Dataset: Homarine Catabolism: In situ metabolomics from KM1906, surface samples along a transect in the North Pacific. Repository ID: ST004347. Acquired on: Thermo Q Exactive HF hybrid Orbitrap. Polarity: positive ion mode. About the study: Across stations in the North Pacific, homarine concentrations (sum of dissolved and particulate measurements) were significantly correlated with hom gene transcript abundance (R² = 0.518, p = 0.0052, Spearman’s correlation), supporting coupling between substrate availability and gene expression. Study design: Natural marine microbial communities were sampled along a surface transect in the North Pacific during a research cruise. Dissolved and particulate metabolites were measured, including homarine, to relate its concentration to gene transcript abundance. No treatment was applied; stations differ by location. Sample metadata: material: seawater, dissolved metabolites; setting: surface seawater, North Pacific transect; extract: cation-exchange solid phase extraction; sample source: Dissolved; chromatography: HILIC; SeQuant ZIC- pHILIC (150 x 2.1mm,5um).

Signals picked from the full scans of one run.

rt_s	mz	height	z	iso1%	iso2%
103	87.045	3.9e4	-	-	-
103	362.170	3.8e4	-	-	-
103	197.154	3.5e4	-	-	-
103	183.138	3.3e4	-	-	-
103	93.070	2.9e4	-	-	-
103	135.081	2.9e4	-	-	-
103	155.070	2.6e4	-	-	-
103	290.196	2.5e4	-	-	-
103	304.212	2.3e4	-	-	-
103	145.122	2.3e4	-	-	-
103	127.076	2.3e4	-	-	-
103	186.113	2.2e4	-	-	-
103	235.170	2.0e4	-	-	-
103	270.170	1.8e4	-	-	-
104	230.140	6.8e4	-	-	-
104	169.122	5.9e4	-	-	-
104	252.067	5.4e4	-	-	-
104	216.095	5.4e4	-	-	-
104	83.086	5.0e4	-	-	-
104	296.243	4.8e4	-	-	-
104	188.107	4.5e4	-	-	-
104	249.160	3.9e4	-	-	-
104	273.254	3.9e4	-	-	-
104	151.112	3.8e4	-	-	-
104	227.164	3.6e4	-	-	-
104	273.017	3.6e4	-	-	-
104	148.097	3.4e4	-	-	-
104	296.093	3.2e4	-	-	-
104	284.171	3.1e4	-	-	-
104	240.181	2.9e4	-	-	-
104	288.217	2.9e4	-	-	-
104	233.079	2.8e4	-	-	-
104	133.101	2.5e4	-	-	-
104	101.080	2.4e4	-	-	-
104	222.149	2.2e4	-	-	-
104	192.102	2.0e4	-	-	-
105	200.128	6.1e4	-	-	-
105	111.045	5.1e4	-	-	-
105	274.201	4.3e4	-	-	-
105	130.123	2.9e4	-	-	-
105	286.202	2.8e4	-	-	-
105	96.056	2.6e4	-	-	-
105	236.186	2.6e4	-	-	-
105	260.222	2.6e4	-	-	-
105	288.014	2.5e4	-	-	-
105	227.330	2.4e4	-	-	-
105	173.117	2.0e4	-	-	-
106	237.170	6.9e4	-	-	-
106	232.191	3.2e4	-	-	-
106	260.186	2.4e4	-	-	-
106	124.112	2.4e4	-	-	-
106	183.169	2.3e4	-	-	-
106	196.134	2.3e4	-	-	-
106	179.107	2.2e4	-	-	-
106	136.112	2.1e4	-	-	-
106	104.107	1.8e4	-	-	-
107	218.139	6.9e4	-	-	-
107	123.117	6.2e4	-	-	-
107	241.228	6.1e4	-	-	-
107	178.123	3.4e4	-	-	-
107	199.049	2.5e4	-	-	-
107	210.134	2.4e4	-	-	-
107	214.180	2.3e4	-	-	-
107	294.191	2.3e4	-	-	-
107	252.145	2.1e4	-	-	-
108	155.107	7.3e4	-	-	-
108	146.118	7.0e4	-	-	-
108	172.146	4.5e4	-	-	-
108	154.123	4.3e4	-	-	-
108	268.155	4.0e4	-	-	-
108	72.045	3.6e4	-	-	-
108	217.191	3.4e4	-	-	-
108	243.207	3.1e4	-	-	-
108	232.155	2.7e4	-	-	-
108	174.149	2.1e4	-	-	-
108	243.243	2.0e4	-	-	-
108	179.128	6.2e4	-	-	-
108	168.138	5.6e4	-	-	-
108	135.096	4.7e4	-	-	-
108	176.107	4.1e4	-	-	-
108	237.196	4.0e4	-	-	-
108	318.239	3.5e4	-	-	-
108	204.123	3.0e4	-	-	-
108	224.149	2.9e4	-	-	-
108	177.128	2.9e4	-	-	-
108	476.306	2.7e4	-	-	-
108	339.088	2.6e4	-	-	-
108	180.139	2.0e4	-	-	-
109	209.139	4.4e4	-	-	-
109	379.332	3.3e4	-	-	-
109	331.215	3.0e4	-	-	-
109	165.103	2.8e4	-	-	-
110	179.092	7.1e4	-	-	-
110	129.102	5.0e4	-	-	-
110	121.101	5.0e4	-	-	-
110	136.076	4.5e4	-	-	-
110	162.091	4.5e4	-	-	-
110	264.069	3.8e4	-	-	-
110	186.149	3.8e4	-	-	-
110	135.117	3.2e4	-	-	-
110	84.058	3.1e4	-	-	-
110	314.148	2.4e4	-	-	-
110	86.084	2.0e4	-	-	-
111	367.332	6.7e4	-	-	-
111	139.112	4.9e4	-	-	-
111	229.191	4.6e4	-	-	-
111	286.157	3.6e4	-	-	-
111	227.327	2.9e4	-	-	-
111	305.174	2.8e4	-	-	-
111	208.133	2.8e4	-	-	-
111	198.128	2.6e4	-	-	-
111	168.946	2.5e4	-	-	-
111	183.522	2.4e4	-	-	-
111	81.071	2.3e4	-	-	-
111	215.176	2.3e4	-	-	-
111	273.148	2.1e4	-	-	-
111	213.113	1.9e4	-	-	-
111	97.992	1.9e4	-	-	-
111	186.197	1.9e4	-	-	-
112	223.154	5.5e4	-	-	-
112	159.113	4.7e4	-	-	-
112	141.091	4.3e4	-	-	-
112	133.084	4.1e4	-	-	-
112	304.248	2.3e4	-	-	-
112	210.113	2.0e4	-	-	-
113	182.139	7.1e4	-	-	-
113	139.076	4.5e4	-	-	-
113	324.167	3.9e4	-	-	-
113	268.180	3.7e4	-	-	-
113	300.169	2.8e4	-	-	-
113	66.035	2.6e4	-	-	-
113	157.122	2.2e4	-	-	-
113	136.062	2.0e4	-	-	-
114	220.133	6.5e4	-	-	-
114	290.269	6.0e4	-	-	-
114	327.202	3.4e4	-	-	-
114	267.181	2.6e4	-	-	-
114	114.105	2.5e4	-	-	-
114	384.146	1.9e4	-	-	-
114	158.097	1.8e4	-	-	-
115	346.175	7.0e4	-	-	-
115	302.185	6.1e4	-	-	-
115	301.179	3.3e4	-	-	-
115	303.190	3.2e4	-	-	-
115	284.175	3.1e4	-	-	-
115	144.081	2.9e4	-	-	-
115	156.991	2.9e4	-	-	-
115	332.186	2.5e4	-	-	-
115	122.060	2.4e4	-	-	-
115	262.238	2.2e4	-	-	-
115	256.059	2.1e4	-	-	-
115	338.057	2.0e4	-	-	-
115	196.097	1.5e4	-	-	-
115	213.064	1.5e4	-	-	-
116	152.107	4.4e4	-	-	-
116	343.215	3.3e4	-	-	-
116	147.081	3.0e4	-	-	-
116	186.185	2.6e4	-	-	-
116	91.051	2.2e4	-	-	-
116	388.212	2.1e4	-	-	-
116	112.087	2.0e4	-	-	-
116	208.181	2.0e4	-	-	-
117	196.155	5.1e4	-	-	-
117	220.097	3.6e4	-	-	-
117	125.060	3.2e4	-	-	-
117	288.113	2.8e4	-	-	-
117	293.150	2.8e4	-	-	-
117	109.076	2.7e4	-	-	-
117	187.133	2.0e4	-	-	-
117	86.084	2.0e4	-	-	-
117	193.111	1.7e4	-	-	-
118	121.029	7.7e4	-	-	-
118	154.086	6.1e4	-	-	-
118	112.051	2.2e4	-	-	-
118	199.144	2.0e4	-	-	-
118	111.067	2.0e4	-	-	-
118	218.211	1.7e4	-	-	-
118	285.180	1.7e4	-	-	-
118	232.191	1.6e4	-	-	-
118	229.144	1.5e4	-	-	-
119	126.092	7.6e4	-	-	-
119	298.157	6.9e4	-	-	-
119	286.118	6.5e4	-	-	-
119	143.107	4.9e4	-	-	-
119	299.162	3.3e4	-	-	-
119	192.160	3.2e4	-	-	-
119	150.085	2.7e4	-	-	-
119	229.155	2.7e4	-	-	-
119	234.918	2.3e4	-	-	-
119	192.102	2.0e4	-	-	-
119	709.517	1.8e4	-	-	-
119	246.243	1.8e4	-	-	-
119	139.087	1.6e4	-	-	-
120	148.076	4.4e4	-	-	-
120	209.139	3.4e4	-	-	-
120	161.038	3.0e4	-	-	-
120	285.147	2.3e4	-	-	-
120	302.023	1.7e4	-	-	-
120	296.171	1.6e4	-	-	-
120	248.186	7.0e4	-	-	-
120	168.066	3.4e4	-	-	-
120	75.094	2.2e4	-	-	-
120	81.071	1.8e4	-	-	-
120	177.102	1.6e4	-	-	-
120	130.065	1.5e4	-	-	-
121	140.107	7.3e4	-	-	-
121	250.052	2.7e4	-	-	-
121	85.065	2.5e4	-	-	-
121	260.186	2.2e4	-	-	-
121	268.155	1.7e4	-	-	-
122	296.141	2.4e4	-	-	-
122	302.306	2.0e4	-	-	-
123	289.249	7.6e4	1	26	-
123	138.085	2.5e4	-	-	-
123	198.128	1.9e4	-	-	-
123	261.144	1.9e4	-	-	-
123	360.181	1.8e4	-	-	-
123	189.149	1.7e4	-	-	-
124	181.134	2.9e4	-	-	-
124	111.044	2.0e4	-	-	-
124	127.039	1.8e4	-	-	-
124	160.023	1.7e4	-	-	-
124	237.123	1.6e4	-	-	-
125	117.091	5.6e4	-	-	-
125	155.070	3.4e4	-	-	-
125	214.180	1.9e4	-	-	-
126	466.983	7.6e4	-	-	-
126	117.103	7.2e4	-	-	-
126	160.133	4.7e4	-	-	-
126	128.071	2.9e4	-	-	-
126	150.128	2.5e4	-	-	-
126	344.207	2.3e4	-	-	-
126	234.134	2.2e4	-	-	-
127	240.181	6.2e4	-	-	-
127	155.118	5.8e4	-	-	-
127	183.113	5.5e4	-	-	-
127	312.230	5.0e4	-	-	-
127	182.139	5.0e4	-	-	-
127	343.296	5.0e4	-	-	-
127	453.344	3.1e4	-	-	-
127	179.118	2.7e4	-	-	-
127	115.089	2.6e4	-	-	-
127	113.060	2.4e4	-	-	-
127	201.160	2.4e4	-	-	-
127	413.052	2.0e4	-	-	-
127	160.097	1.9e4	-	-	-
127	428.276	1.8e4	-	-	-
127	240.171	1.7e4	-	-	-
128	513.134	7.3e4	-	-	-
128	189.114	5.3e4	-	-	-
128	133.086	4.2e4	-	-	-
128	133.105	2.9e4	-	-	-
128	134.060	2.3e4	-	-	-
128	166.050	2.1e4	-	-	-
128	758.207	2.0e4	-	-	-
128	136.112	1.7e4	-	-	-
128	343.154	1.5e4	-	-	-
129	435.090	7.2e4	-	-	-
129	235.075	5.7e4	-	-	-
129	781.283	5.5e4	-	-	-
129	440.045	4.5e4	-	-	-
129	264.115	3.9e4	-	-	-
129	445.001	3.7e4	-	-	-
129	457.072	3.7e4	-	-	-
129	246.080	2.9e4	-	-	-
129	160.076	2.5e4	-	-	-
129	709.516	2.1e4	-	-	-
129	356.990	1.7e4	-	-	-
130	165.102	3.0e4	-	-	-
130	340.259	2.7e4	-	-	-
130	680.481	2.6e4	-	-	-
130	594.216	2.4e4	-	-	-
130	463.230	1.9e4	-	-	-
130	251.223	1.9e4	-	-	-
131	230.175	5.9e4	-	-	-
131	136.100	4.4e4	-	-	-
131	190.050	3.7e4	-	-	-
131	275.233	3.5e4	-	-	-
131	167.118	2.7e4	-	-	-
131	193.096	2.6e4	-	-	-
131	195.066	2.1e4	-	-	-
131	215.139	2.1e4	-	-	-
131	178.986	2.0e4	-	-	-
132	198.053	4.5e4	-	-	-
132	140.071	3.6e4	-	-	-
132	226.084	3.3e4	-	-	-
132	112.112	2.5e4	-	-	-
132	109.065	1.9e4	-	-	-
132	243.207	1.8e4	-	-	-
132	127.112	1.5e4	-	-	-
133	93.070	2.2e4	-	-	-
134	195.113	7.6e4	-	-	-
134	139.087	7.6e4	-	-	-
134	124.112	3.9e4	-	-	-
134	246.170	3.8e4	-	-	-
134	485.103	3.5e4	-	-	-
134	141.055	3.0e4	-	-	-
134	185.129	2.8e4	-	-	-
134	262.144	2.5e4	-	-	-
134	137.096	2.4e4	-	-	-
134	159.113	1.9e4	-	-	-
134	206.118	1.7e4	-	-	-
134	161.071	1.7e4	-	-	-
134	304.249	1.7e4	-	-	-
134	254.046	7.8e4	-	-	-
134	186.113	7.4e4	-	-	-
134	169.097	7.1e4	-	-	-
134	128.107	7.0e4	-	-	-
134	137.071	6.5e4	-	-	-
134	150.085	6.4e4	-	-	-
134	183.102	6.0e4	-	-	-
134	225.135	6.0e4	-	-	-
134	142.086	6.0e4	-	-	-
134	181.097	5.8e4	-	-	-
134	222.113	5.8e4	-	-	-
134	155.082	5.5e4	-	-	-
134	99.045	5.4e4	-	-	-
134	182.118	5.1e4	-	-	-
134	204.123	5.1e4	-	-	-
134	188.128	5.0e4	-	-	-
134	196.097	4.8e4	-	-	-
134	197.129	4.8e4	-	-	-
134	237.124	4.5e4	-	-	-
134	167.082	4.3e4	-	-	-
134	209.129	4.1e4	-	-	-
134	262.165	3.9e4	-	-	-
134	178.087	3.8e4	-	-	-
134	170.154	3.8e4	-	-	-
134	347.181	3.8e4	-	-	-
134	391.233	3.8e4	-	-	-
134	224.128	3.7e4	-	-	-
134	226.144	3.7e4	-	-	-
134	290.196	3.6e4	-	-	-
134	244.264	3.4e4	-	-	-
134	149.071	3.3e4	-	-	-
134	266.139	3.3e4	-	-	-
134	228.160	3.2e4	-	-	-
134	216.123	2.9e4	-	-	-
134	240.123	2.9e4	-	-	-
134	164.107	2.8e4	-	-	-
134	245.150	2.8e4	-	-	-
134	164.071	2.6e4	-	-	-
134	251.139	2.5e4	-	-	-
134	223.108	2.4e4	-	-	-
134	223.144	2.2e4	-	-	-
134	254.139	2.2e4	-	-	-
134	306.182	2.2e4	-	-	-
134	234.170	2.1e4	-	-	-
135	211.108	7.5e4	-	-	-
135	213.124	7.5e4	-	-	-
135	174.113	7.2e4	-	-	-
135	271.997	6.9e4	-	-	-
135	232.155	6.8e4	-	-	-
135	264.181	6.5e4	-	-	-
135	169.086	6.5e4	-	-	-
135	208.097	6.1e4	-	-	-
135	256.166	5.8e4	-	-	-
135	152.071	5.7e4	-	-	-
135	127.087	5.3e4	-	-	-
135	212.128	5.1e4	-	-	-
135	153.085	5.1e4	-	-	-
135	225.124	4.7e4	-	-	-
135	210.113	4.6e4	-	-	-
135	172.097	4.5e4	-	-	-
135	193.134	4.2e4	-	-	-
135	214.144	4.0e4	-	-	-
135	198.113	4.0e4	-	-	-
135	316.285	3.9e4	-	-	-
135	141.102	3.9e4	-	-	-
135	228.123	3.8e4	-	-	-
135	141.091	3.8e4	-	-	-
135	171.102	3.7e4	-	-	-
135	315.158	3.6e4	-	-	-
135	184.097	3.6e4	-	-	-
135	139.076	3.3e4	-	-	-
135	238.108	2.9e4	-	-	-
135	192.102	2.9e4	-	-	-
135	125.082	2.8e4	-	-	-
135	207.113	2.8e4	-	-	-
135	250.108	2.7e4	-	-	-
135	160.097	2.6e4	-	-	-
135	82.066	2.5e4	-	-	-
135	264.160	2.5e4	-	-	-
135	330.264	2.5e4	-	-	-
135	316.164	2.4e4	-	-	-
135	128.071	2.3e4	-	-	-
135	140.082	2.3e4	-	-	-
135	127.076	2.2e4	-	-	-
135	179.082	2.1e4	-	-	-
135	268.155	2.1e4	-	-	-
135	115.076	2.1e4	-	-	-
135	197.092	1.7e4	-	-	-
135	267.171	1.7e4	-	-	-
137	315.301	6.7e4	-	-	-
137	202.144	6.3e4	-	-	-
137	173.129	5.9e4	-	-	-
137	84.058	3.1e4	-	-	-
137	243.171	3.1e4	-	-	-
137	276.157	3.0e4	-	-	-
137	227.322	2.1e4	-	-	-
